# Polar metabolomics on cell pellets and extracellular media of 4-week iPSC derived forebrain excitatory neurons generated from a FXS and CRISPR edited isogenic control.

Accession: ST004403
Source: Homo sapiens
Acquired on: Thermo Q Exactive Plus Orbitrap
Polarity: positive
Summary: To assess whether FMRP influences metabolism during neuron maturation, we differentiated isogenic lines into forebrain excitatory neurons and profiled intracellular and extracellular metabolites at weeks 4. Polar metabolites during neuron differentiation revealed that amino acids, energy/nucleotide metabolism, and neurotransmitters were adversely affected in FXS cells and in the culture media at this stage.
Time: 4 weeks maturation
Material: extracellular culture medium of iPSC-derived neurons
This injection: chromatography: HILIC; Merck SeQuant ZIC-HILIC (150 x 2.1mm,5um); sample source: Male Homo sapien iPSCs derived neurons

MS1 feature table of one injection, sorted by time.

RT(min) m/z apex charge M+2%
2.68 84.064 9.7e4 - -
2.68 192.124 8.1e4 - -
2.68 192.102 7.4e4 - -
2.68 213.094 7.2e4 - -
2.71 242.284 4.2e5 1 -
2.71 822.181 3.3e5 - -
2.71 338.125 3.3e5 - -
2.71 206.094 3.1e5 - -
2.71 179.126 2.9e5 - -
2.71 164.093 2.6e5 - -
2.71 150.103 2.4e5 - -
2.71 206.096 1.9e5 - -
2.71 222.053 1.6e5 - -
2.71 137.071 1.3e5 - -
2.71 165.077 1.3e5 - -
2.71 338.119 1.2e5 - -
2.71 249.135 1.1e5 - -
2.71 205.109 9.8e4 - -
2.71 400.362 7.6e4 - -
2.73 442.120 3.1e5 - -
2.73 760.222 2.6e5 - -
2.73 400.059 2.3e5 - -
2.73 134.071 2.3e5 - -
2.73 142.086 2.2e5 - -
2.73 102.067 2.0e5 - -
2.73 102.055 1.4e5 - -
2.73 115.051 1.3e5 - -
2.73 924.269 1.2e5 - -
2.73 614.182 7.9e4 - -
2.73 125.091 7.7e4 - -
2.73 198.128 6.9e4 - -
2.73 186.117 6.8e4 - -
2.73 186.222 5.8e4 - -
2.75 125.071 5.1e5 - -
2.75 267.174 4.4e5 - -
2.75 360.128 3.7e5 - -
2.75 138.103 2.2e5 - -
2.75 364.142 2.2e5 - -
2.75 228.232 1.5e5 - -
2.75 136.057 1.2e5 - -
